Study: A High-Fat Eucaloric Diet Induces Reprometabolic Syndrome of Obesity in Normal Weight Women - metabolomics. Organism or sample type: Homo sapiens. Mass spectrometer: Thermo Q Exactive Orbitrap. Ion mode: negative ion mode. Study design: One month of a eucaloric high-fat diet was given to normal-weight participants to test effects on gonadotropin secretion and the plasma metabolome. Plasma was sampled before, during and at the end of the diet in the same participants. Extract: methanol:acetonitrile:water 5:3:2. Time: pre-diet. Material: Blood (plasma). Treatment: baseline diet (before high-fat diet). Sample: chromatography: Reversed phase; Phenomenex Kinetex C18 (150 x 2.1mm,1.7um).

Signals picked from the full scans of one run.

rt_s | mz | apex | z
186 | 116.893 | 8.4e4 | -
186 | 306.123 | 8.2e4 | -
186 | 141.066 | 7.5e4 | -
186 | 119.932 | 7.2e4 | -
187 | 212.077 | 7.5e4 | -
187 | 296.127 | 7.4e4 | -
187 | 101.023 | 6.9e4 | -
187 | 171.138 | 6.8e4 | -
187 | 119.035 | 3.9e5 | -
187 | 164.057 | 1.4e5 | -
187 | 599.545 | 1.3e5 | -
187 | 151.070 | 7.8e4 | -
187 | 156.031 | 7.6e4 | -
187 | 128.009 | 7.2e4 | -
187 | 147.074 | 6.8e4 | -
187 | 220.084 | 9.1e4 | -
187 | 246.100 | 8.4e4 | -
188 | 119.035 | 4.0e5 | -
188 | 245.116 | 9.3e4 | -
188 | 887.559 | 8.8e4 | -
188 | 303.112 | 8.5e4 | -
188 | 137.082 | 7.5e4 | -
188 | 114.948 | 7.4e4 | -
188 | 786.673 | 7.2e4 | -
188 | 159.942 | 7.1e4 | -
188 | 160.087 | 6.8e4 | -
188 | 317.127 | 6.0e4 | -
188 | 169.061 | 5.6e4 | -
189 | 116.914 | 1.0e5 | -
189 | 765.556 | 8.5e4 | -
189 | 795.575 | 8.1e4 | -
189 | 116.940 | 7.9e4 | -
189 | 535.352 | 7.6e4 | -
189 | 613.385 | 8.1e4 | -
189 | 112.014 | 7.2e4 | -
189 | 204.052 | 6.5e4 | -
189 | 124.058 | 5.8e4 | -
189 | 425.364 | 8.5e4 | -
189 | 175.025 | 7.7e4 | -
189 | 216.052 | 7.5e4 | -
189 | 319.143 | 7.4e4 | -
190 | 219.088 | 1.0e5 | -
190 | 83.026 | 9.9e4 | -
191 | 599.545 | 1.5e5 | -
191 | 403.307 | 9.0e4 | -
191 | 315.254 | 7.4e4 | -
191 | 119.035 | 3.9e5 | -
191 | 417.323 | 1.8e5 | -
191 | 307.143 | 1.4e5 | -
191 | 192.077 | 1.2e5 | -
191 | 240.089 | 1.2e5 | -
191 | 265.121 | 8.4e4 | -
191 | 284.127 | 6.9e4 | -
191 | 220.084 | 6.9e4 | -
191 | 190.109 | 6.4e4 | -
191 | 96.019 | 6.3e4 | -
191 | 93.019 | 6.0e4 | -
191 | 366.268 | 5.9e4 | -
192 | 151.025 | 6.2e4 | -
192 | 295.264 | 2.3e5 | -
193 | 119.035 | 3.8e5 | -
193 | 114.948 | 6.4e4 | -
193 | 116.931 | 3.7e5 | -
193 | 116.893 | 8.5e4 | -
193 | 116.940 | 7.5e4 | -
193 | 309.174 | 6.8e4 | -
193 | 389.276 | 6.1e4 | -
193 | 116.936 | 5.8e4 | -
193 | 161.913 | 5.0e4 | -
194 | 128.024 | 7.3e4 | -
194 | 211.082 | 6.5e4 | -
194 | 116.914 | 6.6e4 | -
194 | 256.846 | 6.2e4 | -
194 | 100.924 | 6.0e4 | -
194 | 192.088 | 1.0e5 | -
194 | 263.105 | 8.7e4 | -
194 | 207.088 | 7.9e4 | -
195 | 886.554 | 2.2e5 | -
195 | 215.094 | 9.5e4 | -
195 | 205.966 | 7.5e4 | -
195 | 320.138 | 7.5e4 | -
195 | 220.084 | 7.3e4 | -
197 | 152.082 | 9.9e4 | -
197 | 163.098 | 5.8e4 | -
197 | 101.034 | 9.9e4 | -
197 | 160.936 | 7.1e4 | -
197 | 375.269 | 5.3e4 | -
197 | 213.097 | 7.4e4 | -
197 | 93.019 | 7.4e4 | -
198 | 226.084 | 3.9e5 | -
198 | 583.257 | 2.8e5 | 1
198 | 176.057 | 2.8e5 | -
198 | 228.100 | 2.8e5 | -
198 | 187.081 | 2.5e5 | -
198 | 278.116 | 2.5e5 | -
198 | 172.070 | 2.4e5 | -
198 | 119.043 | 2.2e5 | -
198 | 242.116 | 1.9e5 | -
198 | 255.100 | 1.9e5 | -
198 | 215.068 | 1.7e5 | -
198 | 125.054 | 1.5e5 | -
198 | 281.127 | 1.1e5 | -
198 | 106.010 | 1.1e5 | -
198 | 149.054 | 1.1e5 | -
198 | 318.122 | 9.4e4 | -
198 | 280.095 | 8.7e4 | -
198 | 162.086 | 8.5e4 | -
198 | 257.079 | 8.4e4 | -
198 | 159.050 | 8.1e4 | -
198 | 137.082 | 7.6e4 | -
198 | 271.095 | 6.9e4 | -
198 | 205.966 | 6.6e4 | -
198 | 212.077 | 6.5e4 | -
198 | 295.265 | 6.4e4 | -
198 | 111.038 | 6.1e4 | -
199 | 133.040 | 3.2e5 | -
199 | 305.127 | 1.9e5 | -
199 | 135.019 | 1.8e5 | -
199 | 131.060 | 1.2e5 | -
199 | 112.998 | 1.1e5 | -
199 | 124.998 | 1.1e5 | -
199 | 145.059 | 9.5e4 | -
199 | 284.127 | 9.2e4 | -
199 | 246.100 | 8.7e4 | -
199 | 151.070 | 7.9e4 | -
199 | 294.111 | 7.2e4 | -
199 | 259.095 | 6.8e4 | -
199 | 535.411 | 6.1e4 | -
199 | 141.029 | 1.0e5 | -
199 | 203.105 | 8.3e4 | -
199 | 236.094 | 7.6e4 | -
199 | 780.574 | 6.3e4 | -
199 | 128.009 | 6.1e4 | -
199 | 76.986 | 9.0e4 | -
199 | 117.027 | 8.5e4 | -
199 | 320.138 | 6.5e4 | -
199 | 344.138 | 6.2e4 | -
199 | 108.040 | 6.0e4 | -
199 | 72.008 | 5.7e4 | -
200 | 115.075 | 6.8e4 | -
200 | 190.109 | 6.6e4 | -
200 | 72.992 | 1.5e5 | -
200 | 126.030 | 1.3e5 | -
200 | 93.019 | 8.4e4 | -
200 | 92.013 | 6.6e4 | -
200 | 221.058 | 6.1e4 | -
201 | 106.028 | 7.7e4 | -
201 | 168.031 | 7.2e4 | -
201 | 418.344 | 5.4e4 | -
201 | 702.543 | 6.4e4 | -
202 | 785.671 | 6.9e4 | -
202 | 148.087 | 6.8e4 | -
202 | 617.483 | 8.0e4 | -
202 | 776.546 | 7.4e4 | -
203 | 223.073 | 4.2e5 | -
203 | 200.057 | 2.9e5 | -
203 | 173.065 | 2.3e5 | -
203 | 108.046 | 1.5e5 | -
203 | 267.112 | 1.4e5 | -
203 | 84.021 | 1.1e5 | -
203 | 236.069 | 7.4e4 | -
203 | 765.556 | 7.4e4 | -
203 | 147.075 | 6.4e4 | -
203 | 180.041 | 6.3e4 | -
203 | 238.093 | 6.0e4 | -
203 | 220.084 | 6.0e4 | -
203 | 190.109 | 5.5e4 | -
203 | 202.036 | 5.5e4 | -
203 | 276.101 | 1.5e5 | -
203 | 226.092 | 1.3e5 | -
203 | 292.132 | 1.3e5 | -
203 | 154.040 | 1.2e5 | -
203 | 168.031 | 1.1e5 | -
203 | 265.121 | 1.0e5 | -
203 | 199.098 | 1.0e5 | -
203 | 317.127 | 9.9e4 | -
203 | 296.127 | 8.7e4 | -
203 | 127.014 | 8.1e4 | -
203 | 238.110 | 8.0e4 | -
203 | 212.077 | 7.9e4 | -
203 | 284.127 | 7.9e4 | -
203 | 133.998 | 7.8e4 | -
203 | 258.100 | 7.1e4 | -
203 | 200.077 | 6.8e4 | -
203 | 130.027 | 6.3e4 | -
204 | 351.203 | 5.1e4 | -
204 | 253.217 | 7.3e4 | -
204 | 239.060 | 5.7e4 | -
205 | 123.066 | 1.7e5 | -
205 | 203.104 | 9.6e4 | -
205 | 149.035 | 7.9e4 | -
205 | 92.013 | 6.9e4 | -
206 | 96.008 | 3.2e5 | -
206 | 140.045 | 2.8e5 | -
206 | 239.069 | 1.1e5 | -
206 | 83.026 | 1.1e5 | -
206 | 110.023 | 1.0e5 | -
206 | 139.061 | 9.8e4 | -
206 | 245.116 | 9.8e4 | -
206 | 204.052 | 9.7e4 | -
206 | 213.097 | 7.6e4 | -
206 | 535.409 | 7.5e4 | -
206 | 91.012 | 7.4e4 | -
206 | 298.157 | 6.8e4 | -
206 | 141.066 | 6.5e4 | -
206 | 321.122 | 6.3e4 | -
206 | 185.070 | 9.2e4 | -
206 | 124.058 | 6.5e4 | -
207 | 757.657 | 1.7e5 | -
207 | 70.816 | 1.2e5 | -
207 | 343.286 | 1.1e5 | -
207 | 402.313 | 8.8e4 | -
207 | 381.313 | 8.7e4 | -
207 | 190.109 | 6.8e4 | -
207 | 189.097 | 6.5e4 | -
207 | 66.016 | 5.7e4 | -
207 | 227.201 | 5.2e4 | -
207 | 351.252 | 2.8e5 | -
207 | 445.372 | 1.6e5 | -
207 | 221.058 | 8.5e4 | -
207 | 277.184 | 7.9e4 | -
207 | 131.009 | 1.7e5 | -
207 | 96.044 | 5.4e4 | -
208 | 744.556 | 6.2e4 | -
208 | 108.027 | 4.7e4 | -
209 | 453.271 | 7.2e4 | -
209 | 365.219 | 6.8e4 | -
209 | 842.585 | 6.1e4 | -
209 | 294.111 | 7.6e4 | -
209 | 140.985 | 6.3e4 | -
209 | 119.048 | 1.8e5 | -
209 | 242.105 | 1.1e5 | -
209 | 185.066 | 9.1e4 | -
209 | 701.539 | 6.9e4 | -
209 | 790.561 | 6.6e4 | -
209 | 186.086 | 6.1e4 | -
209 | 535.409 | 5.9e4 | -
209 | 111.038 | 5.4e4 | -
209 | 139.061 | 5.3e4 | -
209 | 778.561 | 5.3e4 | -
210 | 776.545 | 6.5e4 | -
210 | 785.670 | 5.5e4 | -
211 | 142.015 | 1.0e5 | -
211 | 273.111 | 7.3e4 | -
211 | 157.015 | 6.6e4 | -
211 | 794.572 | 6.3e4 | -
211 | 141.066 | 5.9e4 | -
211 | 222.078 | 1.6e5 | -
211 | 167.035 | 1.2e5 | -
211 | 160.025 | 7.9e4 | -
211 | 295.143 | 6.8e4 | -
211 | 147.075 | 6.4e4 | -
211 | 201.041 | 5.4e4 | -
212 | 186.066 | 5.8e4 | -
212 | 346.154 | 5.8e4 | -
212 | 147.038 | 5.3e4 | -
212 | 137.082 | 8.1e4 | -
212 | 154.025 | 6.1e4 | -
212 | 116.962 | 5.8e4 | -
212 | 238.110 | 7.3e4 | -
212 | 106.052 | 7.0e4 | -
213 | 226.073 | 1.3e5 | -
213 | 192.088 | 7.5e4 | -
213 | 240.108 | 5.3e4 | -
213 | 83.000 | 8.9e4 | -
213 | 106.028 | 1.2e5 | -
213 | 244.095 | 7.1e4 | -
214 | 199.081 | 1.4e5 | -
214 | 332.138 | 1.2e5 | -
214 | 236.094 | 7.7e4 | -
214 | 259.095 | 6.8e4 | -
214 | 176.065 | 6.4e4 | -
214 | 200.077 | 5.9e4 | -
214 | 187.062 | 4.0e5 | -
214 | 238.085 | 2.9e5 | -
214 | 173.057 | 2.3e5 | -
214 | 241.084 | 2.3e5 | -
214 | 162.041 | 2.0e5 | -
214 | 162.030 | 1.7e5 | -
214 | 167.020 | 1.6e5 | -
214 | 114.008 | 1.4e5 | -
214 | 144.030 | 1.4e5 | -
214 | 270.111 | 1.3e5 | -
214 | 303.112 | 1.3e5 | -
214 | 148.014 | 1.2e5 | -
214 | 224.069 | 1.2e5 | -
214 | 145.038 | 1.2e5 | -
214 | 229.121 | 1.2e5 | -
214 | 290.116 | 1.1e5 | -
214 | 161.010 | 1.0e5 | -
214 | 149.009 | 9.9e4 | -
214 | 344.138 | 9.8e4 | -
214 | 124.998 | 9.7e4 | -
214 | 236.069 | 9.6e4 | -
214 | 201.053 | 8.6e4 | -
214 | 246.100 | 7.6e4 | -
214 | 171.042 | 7.6e4 | -
214 | 139.014 | 7.5e4 | -
214 | 184.026 | 7.2e4 | -
214 | 887.559 | 6.9e4 | -
214 | 128.009 | 6.7e4 | -
214 | 162.049 | 6.3e4 | -
214 | 108.040 | 5.8e4 | -
214 | 164.046 | 3.6e5 | -
214 | 262.085 | 1.2e5 | -
214 | 253.104 | 9.9e4 | -
214 | 203.105 | 8.2e4 | -
214 | 149.035 | 7.7e4 | -
214 | 137.082 | 7.3e4 | -
214 | 197.066 | 6.4e4 | -
214 | 169.061 | 5.4e4 | -
214 | 273.111 | 5.4e4 | -
215 | 284.127 | 8.1e4 | -
215 | 211.081 | 7.9e4 | -
215 | 320.138 | 7.7e4 | -
215 | 151.070 | 7.3e4 | -
215 | 94.003 | 4.1e5 | -
215 | 94.040 | 2.9e5 | -
215 | 152.046 | 2.1e5 | -
215 | 108.032 | 2.1e5 | -
215 | 132.030 | 1.3e5 | -
215 | 135.038 | 1.3e5 | -
215 | 153.030 | 8.0e4 | -
215 | 186.086 | 4.9e4 | -
216 | 79.029 | 2.4e5 | -
216 | 291.112 | 1.8e5 | -
216 | 185.046 | 1.4e5 | -
216 | 265.096 | 1.3e5 | -
216 | 134.046 | 1.3e5 | -
216 | 268.096 | 1.2e5 | -
216 | 206.068 | 9.2e4 | -
216 | 778.560 | 8.6e4 | -
216 | 280.095 | 8.0e4 | -
216 | 112.014 | 7.4e4 | -
216 | 99.990 | 6.8e4 | -
216 | 285.111 | 6.7e4 | -
216 | 258.100 | 5.9e4 | -
216 | 253.217 | 6.7e4 | -
216 | 114.948 | 6.3e4 | -
217 | 166.025 | 7.2e4 | -
217 | 109.998 | 5.7e4 | -
217 | 294.111 | 6.1e4 | -
218 | 85.003 | 2.3e5 | -
218 | 174.086 | 1.1e5 | -
218 | 221.058 | 8.5e4 | -
218 | 178.081 | 6.0e4 | -
218 | 129.019 | 5.2e4 | -
218 | 144.019 | 2.2e5 | -
218 | 140.024 | 9.4e4 | -
218 | 183.042 | 8.9e4 | -
218 | 195.042 | 6.4e4 | -
218 | 203.057 | 1.4e5 | -
219 | 598.371 | 6.2e4 | -
219 | 309.122 | 8.0e4 | -
220 | 256.132 | 5.4e4 | -
220 | 67.029 | 2.6e5 | -
220 | 213.053 | 1.3e5 | -
220 | 187.037 | 8.1e4 | -
220 | 79.016 | 6.4e4 | -
220 | 129.032 | 5.9e4 | -
220 | 65.997 | 4.1e5 | -
220 | 89.013 | 3.7e5 | -
220 | 185.057 | 2.4e5 | -
220 | 277.096 | 1.1e5 | -
220 | 77.013 | 1.1e5 | -
220 | 174.933 | 9.7e4 | -
220 | 152.082 | 9.3e4 | -
220 | 137.054 | 9.2e4 | -
220 | 816.577 | 7.0e4 | -
220 | 126.066 | 7.0e4 | -
221 | 142.040 | 4.1e5 | -
221 | 138.030 | 3.9e5 | -
221 | 182.046 | 3.7e5 | -
221 | 119.024 | 3.7e5 | -
221 | 160.051 | 3.6e5 | -
221 | 186.041 | 3.3e5 | -
221 | 123.019 | 3.1e5 | -
221 | 121.027 | 3.1e5 | -
221 | 197.057 | 3.1e5 | -
221 | 279.112 | 3.1e5 | -
221 | 136.014 | 3.1e5 | -
221 | 98.035 | 2.9e5 | -
221 | 158.054 | 2.6e5 | -
221 | 137.046 | 2.6e5 | -
221 | 102.008 | 2.5e5 | -
221 | 109.003 | 2.4e5 | -
221 | 158.035 | 2.3e5 | -
221 | 165.041 | 2.3e5 | -
221 | 250.085 | 2.2e5 | -
221 | 177.041 | 2.2e5 | -
221 | 80.000 | 2.2e5 | -
221 | 156.031 | 2.1e5 | -
221 | 121.014 | 2.1e5 | -
221 | 151.025 | 1.9e5 | -
221 | 175.025 | 1.9e5 | -
221 | 227.068 | 1.8e5 | -
221 | 198.042 | 1.8e5 | -
221 | 144.043 | 1.7e5 | -
221 | 171.030 | 1.7e5 | -
221 | 209.058 | 1.6e5 | -
